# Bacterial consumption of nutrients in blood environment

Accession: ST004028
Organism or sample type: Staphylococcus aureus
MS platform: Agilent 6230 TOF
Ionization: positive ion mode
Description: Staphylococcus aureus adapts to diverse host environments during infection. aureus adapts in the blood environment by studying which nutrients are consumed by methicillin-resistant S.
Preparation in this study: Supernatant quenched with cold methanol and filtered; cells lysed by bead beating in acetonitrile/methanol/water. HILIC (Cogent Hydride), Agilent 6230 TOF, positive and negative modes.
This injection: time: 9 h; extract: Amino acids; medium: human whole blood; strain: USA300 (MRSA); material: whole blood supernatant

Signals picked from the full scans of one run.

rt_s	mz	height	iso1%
58	565.444	3.7e4	41
58	610.502	3.6e4	-
58	547.429	3.5e4	-
58	567.459	3.5e4	-
58	113.132	2.9e4	-
58	261.206	2.5e4	-
58	609.473	2.3e4	-
58	474.341	2.2e4	-
58	542.438	2.0e4	-
58	570.466	2.0e4	-
58	270.107	1.6e4	-
58	359.317	1.4e4	-
58	622.493	1.2e4	-
58	628.503	1.2e4	-
59	549.442	3.4e4	-
59	482.390	2.6e4	-
59	466.365	2.6e4	-
59	71.085	2.5e4	-
59	292.078	2.2e4	-
59	464.360	2.1e4	-
59	389.274	2.0e4	-
59	409.365	2.0e4	-
59	556.445	2.0e4	-
59	379.192	1.8e4	-
59	603.471	1.6e4	-
59	486.371	1.5e4	-
60	405.264	3.1e4	-
60	311.109	2.5e4	-
60	435.215	1.3e4	-
60	514.381	1.3e4	-
60	654.347	1.2e4	-
61	545.396	3.9e4	-
61	515.390	3.7e4	-
61	503.340	3.7e4	-
61	295.230	3.6e4	-
61	503.403	3.4e4	42
61	543.413	3.4e4	46
61	305.250	3.4e4	-
61	558.457	3.3e4	-
61	637.314	3.2e4	-
61	611.489	2.6e4	-
61	518.383	2.5e4	-
61	605.452	2.3e4	50
61	504.341	2.2e4	-
61	496.394	2.1e4	-
61	453.372	2.1e4	-
61	695.354	1.9e4	-
61	608.474	1.7e4	-
61	452.380	1.7e4	-
61	568.459	1.5e4	-
61	647.462	1.5e4	-
61	221.157	1.4e4	-
62	481.360	3.7e4	-
62	538.424	3.1e4	-
62	569.461	2.9e4	-
62	485.361	2.8e4	-
62	501.371	2.8e4	-
62	587.439	2.5e4	-
62	439.358	2.5e4	-
62	560.448	2.4e4	-
62	513.379	2.3e4	-
62	508.387	2.3e4	-
62	484.394	2.2e4	-
62	258.213	2.1e4	-
62	510.403	2.0e4	-
62	555.402	2.0e4	-
62	435.355	2.0e4	-
62	225.218	2.0e4	-
62	600.476	2.0e4	-
62	223.168	1.9e4	-
62	629.447	1.9e4	-
62	458.369	1.7e4	-
62	649.459	1.6e4	-
62	405.371	1.5e4	-
62	298.260	1.5e4	-
62	293.209	1.5e4	-
62	498.389	1.4e4	-
62	285.243	1.3e4	-
62	478.352	1.3e4	-
62	500.388	1.2e4	-
63	551.447	3.2e4	-
63	644.452	3.2e4	65
63	425.364	2.1e4	-
63	994.739	1.8e4	-
63	646.462	1.5e4	-
64	380.205	3.6e4	-
64	599.482	3.5e4	-
64	385.160	3.4e4	-
64	819.521	3.2e4	-
64	365.189	3.0e4	-
64	528.417	2.8e4	-
64	164.094	2.1e4	-
64	257.213	1.7e4	-
65	304.240	3.0e4	-
65	601.476	2.8e4	-
65	324.295	2.3e4	-
65	333.298	2.1e4	-
65	602.476	1.9e4	-
66	169.087	2.9e4	-
66	407.308	2.7e4	-
66	325.219	2.4e4	-
66	286.272	1.8e4	-
66	311.223	1.7e4	-
66	223.202	1.6e4	-
67	768.538	3.3e4	-
67	352.323	2.6e4	-
67	185.157	2.4e4	-
67	728.483	2.3e4	-
67	444.332	1.9e4	-
67	526.271	1.9e4	-
67	140.115	1.8e4	-
67	155.108	1.7e4	-
68	349.265	3.7e4	-
68	230.180	3.1e4	-
68	125.096	2.3e4	-
68	98.095	2.0e4	-
68	169.157	1.8e4	-
68	169.119	1.7e4	-
68	185.118	1.5e4	-
69	110.097	3.6e4	-
69	507.230	3.4e4	-
69	348.281	2.8e4	-
69	349.171	2.5e4	-
69	236.137	2.5e4	-
69	448.284	2.0e4	-
69	141.127	1.8e4	-
69	476.323	1.7e4	-
69	141.091	1.7e4	-
69	157.129	1.6e4	-
69	330.227	1.2e4	-
69	561.245	1.1e4	-
70	655.252	3.6e4	-
70	473.334	3.1e4	-
70	480.222	2.5e4	-
70	482.406	2.1e4	-
70	235.145	1.9e4	-
70	232.147	1.7e4	-
70	362.252	1.7e4	-
70	344.070	1.7e4	-
70	521.274	1.5e4	-
71	615.317	3.8e4	47
71	617.333	3.5e4	47
71	452.193	3.3e4	-
71	416.299	2.5e4	-
71	155.052	2.4e4	-
71	641.240	2.2e4	-
71	372.153	2.0e4	-
71	466.116	1.7e4	-
71	881.342	1.3e4	-
72	250.182	3.7e4	-
72	157.125	2.0e4	-
72	458.383	1.8e4	-
72	540.332	1.4e4	-
73	271.188	3.2e4	-
73	482.278	3.1e4	44
73	179.161	2.5e4	-
73	108.082	2.3e4	-
73	91.075	1.4e4	-
73	360.982	1.3e4	-
74	385.220	3.7e4	-
74	144.983	3.2e4	-
74	217.108	2.3e4	-
74	87.089	2.2e4	-
74	234.084	2.1e4	-
74	685.435	1.7e4	-
74	237.002	1.6e4	-
74	99.082	1.5e4	-
74	701.387	1.3e4	-
75	294.212	3.4e4	-
75	726.462	2.2e4	-
75	681.483	2.1e4	-
75	350.329	2.1e4	-
75	215.141	2.1e4	-
75	331.194	2.0e4	-
75	193.099	1.9e4	-
75	421.244	1.5e4	-
75	128.108	1.5e4	-
75	227.171	1.4e4	-
75	146.981	1.4e4	-
75	743.472	1.4e4	-
75	401.288	1.3e4	-
75	319.241	1.2e4	-
75	437.242	1.1e4	-
76	670.256	3.3e4	-
76	224.110	3.3e4	-
76	648.287	3.0e4	-
76	249.061	2.7e4	-
76	210.117	2.6e4	-
76	149.082	2.6e4	-
76	164.091	2.5e4	-
76	184.090	2.2e4	-
76	365.188	2.0e4	-
76	485.260	1.9e4	-
76	199.133	1.9e4	-
76	793.333	1.8e4	-
76	322.184	1.6e4	-
76	624.337	1.6e4	-
76	226.176	1.5e4	-
76	533.272	1.5e4	-
76	263.109	1.4e4	-
